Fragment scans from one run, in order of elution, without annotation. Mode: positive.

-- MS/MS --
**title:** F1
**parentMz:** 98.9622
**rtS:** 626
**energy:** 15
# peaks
67.2796:10000

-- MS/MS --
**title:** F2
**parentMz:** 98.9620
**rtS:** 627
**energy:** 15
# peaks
54.7361:4792
70.2197:10000

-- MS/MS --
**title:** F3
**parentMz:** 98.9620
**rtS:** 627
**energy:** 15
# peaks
51.0521:6646
52.9858:621
54.8988:931
63.9104:776
66.0404:683
68.9105:10000
70.9635:772
72.0807:1832
73.9280:1305
78.0898:897
84.0356:1273
91.0324:4224
96.9060:901

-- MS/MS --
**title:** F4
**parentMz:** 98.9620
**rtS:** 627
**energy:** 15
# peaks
80.9744:10000

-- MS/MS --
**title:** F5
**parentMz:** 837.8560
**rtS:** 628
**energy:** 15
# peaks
51.0177:3601
199.2121:3582
511.5480:4326
694.2515:5020
743.3312:4092
747.7494:3564
753.5399:3782
771.3101:3618
808.0794:4092
818.8165:6582
820.3370:8911
823.1796:4746
823.6308:7583
829.9855:10000

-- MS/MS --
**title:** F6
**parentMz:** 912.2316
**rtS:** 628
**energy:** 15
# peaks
347.1688:10000
479.8446:3225
649.3314:3313
664.2531:4319
785.5937:4705
792.0275:2810
819.3096:5801
829.3665:2751
833.2708:3105
846.8101:3816
887.6096:4763
901.4458:5269
901.8945:3196
909.2585:5562

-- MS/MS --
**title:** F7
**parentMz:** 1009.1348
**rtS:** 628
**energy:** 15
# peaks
220.2263:8413
326.3967:10000
440.4848:4270
566.6991:2084
569.2809:4089
636.3264:2969
719.5950:2396
818.6721:9507
831.3524:3254
834.1256:3464
841.2265:2422
885.0441:2812
978.4637:2422
987.1981:3386

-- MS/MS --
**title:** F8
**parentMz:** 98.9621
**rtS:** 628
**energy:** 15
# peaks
90.3426:10000

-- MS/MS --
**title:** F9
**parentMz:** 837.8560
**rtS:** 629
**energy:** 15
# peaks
154.8222:4268
219.0949:10000
308.7392:6626
630.3497:3281
649.3928:3025
676.9747:2834
704.2017:6562
764.0057:4172
769.6979:4683
774.2735:4045
792.5585:9331
801.9298:3567
825.7345:3345
834.8636:3120

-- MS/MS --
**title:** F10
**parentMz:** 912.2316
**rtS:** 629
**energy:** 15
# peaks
188.0766:2590
468.8156:10000
614.5886:3796
623.1071:2957
695.4822:2517
775.5212:3723
776.7577:5000
789.3933:3430
799.1038:3140
816.6875:3760
848.7750:2737
875.1063:3066
901.6635:6387
907.5114:3723

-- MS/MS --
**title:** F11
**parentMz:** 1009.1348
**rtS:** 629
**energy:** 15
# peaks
602.3104:6104
686.1000:7280
709.0714:6689
755.3526:5664
803.3062:6836
819.4590:5957
845.2742:8237
867.1676:4927
896.2543:9116
899.4223:7280
904.9695:5000
906.9776:10000
917.4225:6914
997.3182:8970

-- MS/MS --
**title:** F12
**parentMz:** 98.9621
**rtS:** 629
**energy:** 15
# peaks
50.5492:7295
53.9557:10000

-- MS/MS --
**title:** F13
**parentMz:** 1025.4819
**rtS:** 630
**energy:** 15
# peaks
187.8510:4978
802.1777:4873
828.1732:4343
872.4457:6250
878.8346:7300
886.1495:5815
916.6072:4873
916.6492:8198
947.8928:4290
955.9864:10000
964.6468:5771
998.6986:9331
1005.7083:6133
1016.4627:4927

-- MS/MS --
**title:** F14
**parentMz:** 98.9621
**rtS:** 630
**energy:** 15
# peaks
70.2856:3135
73.5277:7017
76.6445:8955
84.2591:10000
85.2030:6865

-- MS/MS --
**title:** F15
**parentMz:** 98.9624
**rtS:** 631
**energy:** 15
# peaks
51.9419:1210
53.9892:6055
63.8999:10000
63.9699:3794
77.9334:1130
81.0000:1210
86.0191:8877
95.9563:6133
97.0050:2018

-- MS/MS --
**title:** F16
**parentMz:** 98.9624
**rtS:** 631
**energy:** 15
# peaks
95.1277:10000

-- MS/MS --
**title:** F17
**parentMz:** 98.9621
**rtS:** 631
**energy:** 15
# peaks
51.9917:2084
52.0611:6250
54.0430:1917
54.9442:10000
57.0414:1750
63.9366:3657
69.9774:3167
72.9135:7334
79.9911:4250
82.0056:5752
87.9453:5083
88.8606:2250
89.9173:2393
90.9004:2250

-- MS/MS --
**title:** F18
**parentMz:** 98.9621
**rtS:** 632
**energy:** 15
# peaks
51.5447:4751
55.7890:7388
63.5111:4221
64.3559:4487
71.0427:10000
74.7525:3035

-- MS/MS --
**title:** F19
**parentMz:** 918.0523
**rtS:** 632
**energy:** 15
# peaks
71.0666:4629
222.8046:10000
769.6786:5059
778.8243:9717
788.1656:6069
840.3631:5610
840.5471:9180
850.9966:7119
854.5809:4797
861.2134:5947
881.6747:8784
900.8381:4944
906.8505:5596
907.1566:9243

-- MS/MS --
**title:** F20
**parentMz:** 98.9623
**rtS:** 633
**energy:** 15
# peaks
72.5223:10000

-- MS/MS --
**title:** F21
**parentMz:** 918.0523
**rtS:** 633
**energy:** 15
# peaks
129.1029:3918
391.9175:5679
451.3538:10000
725.9229:3442
743.3827:6118
758.6577:3699
813.6810:5532
818.4026:7070
840.4299:3625
886.7791:4504
899.6234:3662
906.0434:3552
914.0771:5054
914.2808:5054

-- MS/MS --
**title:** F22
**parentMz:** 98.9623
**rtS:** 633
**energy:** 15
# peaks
54.3198:4822
61.6342:10000

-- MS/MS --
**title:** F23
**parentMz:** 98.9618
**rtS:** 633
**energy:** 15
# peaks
52.9951:1116
61.9024:395
62.0459:349
68.8800:368
75.9081:442
78.9418:535
79.1027:465
81.9925:1140
83.1025:744
83.9234:2094
85.1018:3442
85.9214:10000
90.0108:674
91.1004:1302

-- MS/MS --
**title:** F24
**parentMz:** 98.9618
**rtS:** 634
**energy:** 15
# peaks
62.4356:10000
75.4545:10000
78.3147:7500

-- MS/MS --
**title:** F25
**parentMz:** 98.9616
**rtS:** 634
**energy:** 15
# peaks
93.5170:10000

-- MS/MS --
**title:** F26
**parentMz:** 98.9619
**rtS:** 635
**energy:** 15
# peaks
51.0608:660
52.0667:660
54.9943:615
58.0311:4578
58.0607:10000
59.0413:1276
61.0087:797
66.0634:518
67.9855:2415
79.0961:1754
81.9681:889
84.0235:843
86.0612:843
91.9462:456

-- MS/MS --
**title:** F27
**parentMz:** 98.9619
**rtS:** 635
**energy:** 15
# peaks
51.9146:10000
53.0768:2389
55.0028:3982
55.9261:7256
60.8881:3540
63.0628:5752
65.0866:2124
67.9621:2124
67.9848:3540
76.9180:2832
79.9960:2832
92.0564:3098
95.9574:5044
95.9881:3806

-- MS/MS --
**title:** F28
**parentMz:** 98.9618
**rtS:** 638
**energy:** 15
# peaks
78.4855:10000
88.5804:8237

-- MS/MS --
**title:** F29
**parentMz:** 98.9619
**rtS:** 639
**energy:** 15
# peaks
61.6235:4775
81.6148:2686
83.0739:4329
83.0991:10000
87.5469:7314

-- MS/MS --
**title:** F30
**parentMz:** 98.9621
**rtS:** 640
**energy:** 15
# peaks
50.8418:10000

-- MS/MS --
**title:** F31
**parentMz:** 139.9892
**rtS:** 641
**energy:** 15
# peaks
139.9879:10000
140.0817:7500

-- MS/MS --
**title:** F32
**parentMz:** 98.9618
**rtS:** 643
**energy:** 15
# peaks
50.0558:1256
50.9756:10000
59.9465:831
61.9580:1624
63.0831:1617
68.0234:4556
69.0344:9214
70.9202:1361
71.0924:1041
74.9279:1204
77.8890:3979
79.0512:1047
87.0410:4292
93.0023:1237

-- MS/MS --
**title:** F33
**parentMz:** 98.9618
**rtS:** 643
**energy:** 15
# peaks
60.0588:6816
74.0961:8633
97.1987:10000

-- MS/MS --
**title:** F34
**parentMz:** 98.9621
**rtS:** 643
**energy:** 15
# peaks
51.9319:2852
51.9912:5703
68.0579:4910
68.9008:10000
68.9744:1617
68.9926:2058
69.0888:2888
71.9400:4331
75.9181:2925
80.9799:2781
83.0020:2491
92.0332:2274
92.8985:2274
96.9857:2274

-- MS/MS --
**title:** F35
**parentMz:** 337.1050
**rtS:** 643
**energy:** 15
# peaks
91.0564:3721
165.1242:3838
179.0799:3838
190.8740:3721
192.0411:6162
197.0578:3022
199.8910:5464
212.9999:3140
229.1910:3838
230.7688:4768
250.9039:3489
264.0667:2908
282.0933:10000
307.0753:3140

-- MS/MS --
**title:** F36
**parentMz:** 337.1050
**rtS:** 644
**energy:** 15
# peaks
97.9999:7244
105.0693:6273
112.0737:3922
167.1420:10000
217.0247:8236
220.0090:3332
222.8871:3531
229.0825:7453
230.8136:4705
238.8707:6472
285.2810:4705
297.1521:5491
334.0940:5099
337.1048:5099

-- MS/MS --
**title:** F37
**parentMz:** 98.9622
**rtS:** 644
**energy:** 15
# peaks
56.9647:576
60.9601:3228
66.0217:461
69.9947:1038
72.1003:509
72.8970:1066
73.0413:1095
75.0623:2537
91.0457:10000
93.0197:576
96.0595:951

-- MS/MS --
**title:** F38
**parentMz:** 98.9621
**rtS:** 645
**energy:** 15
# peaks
50.0568:1558
51.9742:592
53.9483:2274
63.0172:6978
67.0734:467
72.0312:10000
73.8863:997
81.9944:966
82.0720:654
82.8887:810
83.9874:685
84.8671:1458
85.8671:1184
95.9702:1277

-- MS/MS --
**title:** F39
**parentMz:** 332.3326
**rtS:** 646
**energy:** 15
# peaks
95.0897:5957
96.9767:3157
103.1172:2428
119.0861:7319
145.1004:2296
147.0435:3660
175.0744:2512
217.8421:2512
240.2695:10000
240.2786:5024
249.8329:2439
250.8392:2440
305.0419:5239
332.3366:6411

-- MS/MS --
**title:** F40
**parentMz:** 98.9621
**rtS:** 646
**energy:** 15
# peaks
53.9911:6387
58.9547:912
62.0471:798
68.8932:875
69.9051:10000
70.9841:2056
73.0350:2625
74.8943:2395
74.9015:570
81.9969:837
88.8615:760
93.9025:1216

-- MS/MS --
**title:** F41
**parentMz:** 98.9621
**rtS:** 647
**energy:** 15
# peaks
70.1805:10000
70.2144:309
89.6130:503

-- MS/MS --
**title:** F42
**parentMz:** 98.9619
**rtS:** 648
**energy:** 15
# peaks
91.5130:10000

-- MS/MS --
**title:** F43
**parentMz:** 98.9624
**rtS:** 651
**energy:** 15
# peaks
62.4138:7427
84.6099:10000

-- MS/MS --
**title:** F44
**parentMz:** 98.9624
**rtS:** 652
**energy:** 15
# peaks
68.2647:10000

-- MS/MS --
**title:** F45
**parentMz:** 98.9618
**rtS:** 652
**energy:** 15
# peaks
82.8635:10000

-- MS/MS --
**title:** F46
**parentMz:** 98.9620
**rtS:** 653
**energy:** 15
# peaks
50.9482:1039
52.0289:2079
58.9572:5557
66.0366:681
72.9386:538
77.9798:2007
79.9085:5591
81.0929:2007
82.0577:789
87.0676:825
87.9307:681
96.0159:1792
96.1219:10000
96.9326:538

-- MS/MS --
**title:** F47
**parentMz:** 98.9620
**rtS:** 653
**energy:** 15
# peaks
92.9594:10000

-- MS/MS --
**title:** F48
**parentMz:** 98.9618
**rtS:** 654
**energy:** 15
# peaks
50.9531:1613
59.0781:10000
72.8875:4517
74.0283:3118
77.8856:4409
77.8962:2258
81.0134:2903
86.9490:1720

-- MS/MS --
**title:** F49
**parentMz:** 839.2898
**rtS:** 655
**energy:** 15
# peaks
68.9472:937
269.2113:2007
269.2995:4014
335.0190:977
537.4378:3298
694.3870:809
697.7191:1653
735.2125:1907
786.6833:2061
817.5176:1699
818.7216:2028
824.2966:1553
836.9155:957
839.2917:10000

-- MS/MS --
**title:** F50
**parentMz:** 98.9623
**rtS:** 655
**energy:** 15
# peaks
83.4525:10000

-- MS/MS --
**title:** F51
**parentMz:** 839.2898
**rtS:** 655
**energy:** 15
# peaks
120.0835:302
183.1529:514
225.0759:1772
227.2001:392
276.7099:276
295.0195:289
636.3482:559
662.3462:327
713.3408:283
730.4376:276
779.6016:315
788.9005:527
829.7589:321
839.2938:10000

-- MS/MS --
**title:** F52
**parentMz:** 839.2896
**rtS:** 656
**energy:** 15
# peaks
84.9839:2029
109.0390:1832
297.2203:6143
455.2421:2114
732.0286:2170
732.1281:4651
799.5805:2043
802.4807:1888
803.7071:2466
818.9767:2749
826.4101:2549
826.9913:1945
839.2776:4277
839.2971:10000

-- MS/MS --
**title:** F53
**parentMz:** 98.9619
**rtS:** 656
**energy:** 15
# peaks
72.4236:10000

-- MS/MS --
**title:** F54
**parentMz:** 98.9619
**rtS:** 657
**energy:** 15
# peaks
80.9744:10000

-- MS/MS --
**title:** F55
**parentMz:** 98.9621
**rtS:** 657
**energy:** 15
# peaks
51.9079:3713
53.8937:2830
57.9646:9712
74.0850:1428
81.8885:10000
82.0381:2000
88.0046:9048
88.0163:3523
92.0668:8188

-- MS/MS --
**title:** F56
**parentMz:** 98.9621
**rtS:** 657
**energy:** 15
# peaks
72.5541:8672
75.9511:10000

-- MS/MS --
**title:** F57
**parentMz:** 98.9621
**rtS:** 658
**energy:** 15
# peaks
59.9779:4700
67.0701:1807
69.9654:10000
70.0001:325
85.0106:551
88.0048:1273
90.1122:482
93.8853:413

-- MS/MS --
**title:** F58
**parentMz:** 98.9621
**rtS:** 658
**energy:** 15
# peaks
90.9372:10000

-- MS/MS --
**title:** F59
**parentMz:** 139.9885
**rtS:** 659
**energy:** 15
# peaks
98.9629:10000

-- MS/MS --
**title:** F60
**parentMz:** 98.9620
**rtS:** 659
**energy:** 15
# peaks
65.0546:10000
66.0393:1844
78.0196:2136
79.0021:4558
81.9846:3591
85.1150:2717
86.0668:4175
95.9658:3010

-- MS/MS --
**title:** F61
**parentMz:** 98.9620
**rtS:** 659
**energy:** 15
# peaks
86.8814:10000

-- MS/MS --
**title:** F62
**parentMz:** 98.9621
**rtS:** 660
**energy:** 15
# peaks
58.8916:2676
61.0219:8730
64.9384:4226
68.0513:9717
76.0647:4084
77.9238:2113
85.0084:3521
95.8974:10000

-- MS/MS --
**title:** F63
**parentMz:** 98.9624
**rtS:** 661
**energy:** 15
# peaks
52.9241:6133
53.9996:2263
59.0488:2847
64.9962:1387
66.9902:2263
69.0492:2482
76.8947:10000
77.0292:1533
78.0211:3503
80.0361:1168
82.9976:1095
83.9903:7080
89.0425:1387
96.0237:1606

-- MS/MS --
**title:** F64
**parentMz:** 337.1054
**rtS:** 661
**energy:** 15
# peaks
107.8987:1764
132.0571:1765
153.8813:5044
164.1070:1597
171.8743:1638
175.1958:10000
247.7923:1302
249.2055:2856
256.9116:1344
264.0661:2856
281.1435:1302
298.9796:1471
326.3690:1093
337.1090:1597

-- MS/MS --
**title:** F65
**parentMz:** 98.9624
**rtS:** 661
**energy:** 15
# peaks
50.1317:10000
53.2538:3096
61.2437:1971
93.4041:4648

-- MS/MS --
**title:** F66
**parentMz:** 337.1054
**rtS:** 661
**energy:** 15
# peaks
77.0404:2949
102.0391:4341
135.9098:3333
158.0168:2563
176.0683:2820
192.0453:4102
221.0229:2820
228.9760:3076
238.1515:3975
256.2543:5513
296.1983:2693
301.0877:4102
331.2743:6411
337.1069:10000

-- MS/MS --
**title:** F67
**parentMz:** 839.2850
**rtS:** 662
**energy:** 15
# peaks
58.9026:1915
252.2847:1318
313.1289:991
350.9664:1039
448.5301:982
548.5261:972
605.1530:3638
613.9175:886
777.2961:1531
791.6945:4109
796.3188:2666
827.8354:6602
831.7621:2396
839.2866:10000

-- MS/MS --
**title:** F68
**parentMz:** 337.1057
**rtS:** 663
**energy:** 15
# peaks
115.0560:3494
135.0800:2289
160.9908:3494
165.0685:1807
167.8654:4939
172.0527:6987
197.0977:5059
203.8499:2048
210.8754:3132
215.8248:6387
224.9589:2169
285.2726:1807
337.1071:10000

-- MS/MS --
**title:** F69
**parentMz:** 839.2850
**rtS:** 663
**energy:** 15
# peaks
129.1067:388
227.2034:871
240.1351:350
342.1868:662
360.8760:398
449.2750:445
475.6989:379
526.3123:568
560.2858:369
627.4422:360
640.3926:596
674.8786:577
797.2698:417
839.2885:10000

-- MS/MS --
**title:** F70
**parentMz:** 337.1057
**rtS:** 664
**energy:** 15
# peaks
96.0835:5369
97.9921:9812
112.9906:3858
173.0698:2777
192.0945:4443
195.8356:5000
208.9504:8518
251.9698:6294
255.0041:2963
264.0620:9074
295.9067:5184
337.1087:10000

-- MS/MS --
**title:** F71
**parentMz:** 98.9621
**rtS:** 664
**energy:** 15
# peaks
51.0242:10000
79.5790:4722
89.0833:4167

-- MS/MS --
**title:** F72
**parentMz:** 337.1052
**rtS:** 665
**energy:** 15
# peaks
66.0314:1088
85.0665:2153
98.9751:1180
150.1207:1042
164.8581:1042
195.1144:1945
221.8953:3333
226.0491:1042
235.2055:2222
246.1468:1180
291.2332:2014
334.0811:8403
337.1043:10000

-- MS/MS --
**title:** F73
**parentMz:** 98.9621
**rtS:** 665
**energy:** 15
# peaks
77.1375:10000

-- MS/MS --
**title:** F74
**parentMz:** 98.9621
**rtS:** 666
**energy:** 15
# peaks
61.3010:6831
87.3545:4614
93.2935:10000

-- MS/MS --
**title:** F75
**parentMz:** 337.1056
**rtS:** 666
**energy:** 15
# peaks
83.8793:3274
98.9768:4363
109.1057:8364
128.9980:5093
151.0292:10000
152.0613:6729
154.0852:5273
158.9151:4727
162.8656:4910
192.0435:8184
204.9216:4905
205.9248:3635
235.2189:5093
319.1395:7817

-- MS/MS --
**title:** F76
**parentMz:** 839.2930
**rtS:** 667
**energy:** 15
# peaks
80.0018:1980
87.9520:3147
181.1011:2178
351.0279:3398
492.8797:4189
515.5872:2021
773.0851:3511
780.5706:1771
794.3903:3169
797.2695:4138
802.5540:1918
821.6808:4158
829.3424:2126
839.2917:10000

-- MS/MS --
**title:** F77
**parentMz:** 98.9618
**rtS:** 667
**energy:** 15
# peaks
62.6984:2842
71.0870:5933
80.5557:10000
90.5651:8135
93.2873:9155

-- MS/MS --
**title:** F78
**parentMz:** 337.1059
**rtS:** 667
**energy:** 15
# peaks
93.0698:609
136.0550:10000
136.1025:348
137.9783:522
207.9499:1538
235.1722:769
267.0051:944
293.1811:334
298.0353:392
328.2371:3252

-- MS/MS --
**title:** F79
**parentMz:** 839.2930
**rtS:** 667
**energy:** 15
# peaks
211.1474:493
224.1762:353
466.2827:279
490.2848:345
510.8016:320
559.0469:435
569.7091:509
580.6161:345
670.4072:534
734.3685:271
753.7819:986
760.9343:329
826.9535:370
839.2906:10000

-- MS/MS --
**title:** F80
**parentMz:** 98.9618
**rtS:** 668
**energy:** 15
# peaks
51.6142:10000
94.0509:920

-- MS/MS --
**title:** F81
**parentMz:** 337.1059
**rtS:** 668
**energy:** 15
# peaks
102.9474:5190
111.9865:4424
121.0999:4561
135.1159:4614
149.0857:6729
166.9967:5962
202.1124:10000
215.0397:3845
221.0936:4231
240.1147:4424
294.1722:5190
295.1927:4231
333.1866:6729
337.1050:7690

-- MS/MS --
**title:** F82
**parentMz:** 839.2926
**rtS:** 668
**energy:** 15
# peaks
148.1610:592
211.2365:2234
240.9656:1902
326.9261:542
335.8457:719
359.1599:680
558.2816:525
739.8516:630
794.1666:945
802.6044:1266
820.5696:586
823.8890:636
830.5456:575
839.2919:10000

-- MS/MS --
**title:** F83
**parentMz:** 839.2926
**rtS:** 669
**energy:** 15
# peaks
107.0877:508
168.2106:471
185.1272:1644
473.9071:803
483.7544:739
549.7898:970
611.2015:1274
691.7262:573
713.3311:609
753.8289:739
786.3320:508
816.9964:582
817.4339:526
839.2964:10000

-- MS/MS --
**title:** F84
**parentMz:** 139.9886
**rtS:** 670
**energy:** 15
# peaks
102.9530:10000

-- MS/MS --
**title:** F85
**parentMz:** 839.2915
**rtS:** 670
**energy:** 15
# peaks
53.0594:430
91.9141:533
155.9834:426
284.0387:904
421.2783:438
604.8351:1077
697.4696:509
745.7219:643
791.1956:482
797.6642:505
813.4197:821
818.9599:1824
822.9672:1212
839.2892:10000

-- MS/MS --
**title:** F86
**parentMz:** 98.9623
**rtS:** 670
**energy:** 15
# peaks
78.1512:5757
80.9745:10000

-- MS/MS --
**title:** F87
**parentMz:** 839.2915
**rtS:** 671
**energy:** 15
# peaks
100.0793:305
104.0553:245
172.0877:229
440.7581:525
611.0103:361
661.4253:257
688.8450:369
751.0158:353
762.3940:233
789.9322:245
818.0838:353
823.0029:361
833.0679:341
839.2927:10000

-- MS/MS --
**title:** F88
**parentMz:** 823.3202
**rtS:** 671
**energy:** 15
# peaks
113.0599:315
120.0827:311
138.0657:232
679.2711:751
683.5973:291
684.1452:284
751.2960:626
752.2833:268
752.2973:726
753.3048:228
763.9331:228
774.2893:228
788.6901:224
823.3152:10000

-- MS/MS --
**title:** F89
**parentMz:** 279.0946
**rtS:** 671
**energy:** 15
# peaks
128.0613:768
129.0717:768
141.0703:572
154.0783:1054
171.8620:608
173.0504:1606
173.0555:481
195.9364:626
201.0453:10000
201.0508:4509
202.0515:1912
204.0965:536
206.8811:858
279.0961:5688

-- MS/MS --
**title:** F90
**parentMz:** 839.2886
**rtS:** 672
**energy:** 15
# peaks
61.9498:556
115.8850:474
266.9733:462
381.8088:568
765.4172:1108
765.5142:1340
804.0828:519
804.1483:842
804.2975:740
805.7103:707
822.6465:3696
830.2355:1497
835.8691:1636
839.2919:10000

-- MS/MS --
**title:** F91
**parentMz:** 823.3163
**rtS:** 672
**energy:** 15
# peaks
141.1820:1348
315.0712:715
324.7522:522
396.4564:595
445.4848:799
605.4962:324
635.6877:350
679.2676:446
680.2856:381
725.7646:329
751.2987:3635
757.7496:324
780.4345:360
823.3187:10000

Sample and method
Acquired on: Waters SYNAPT G2-S
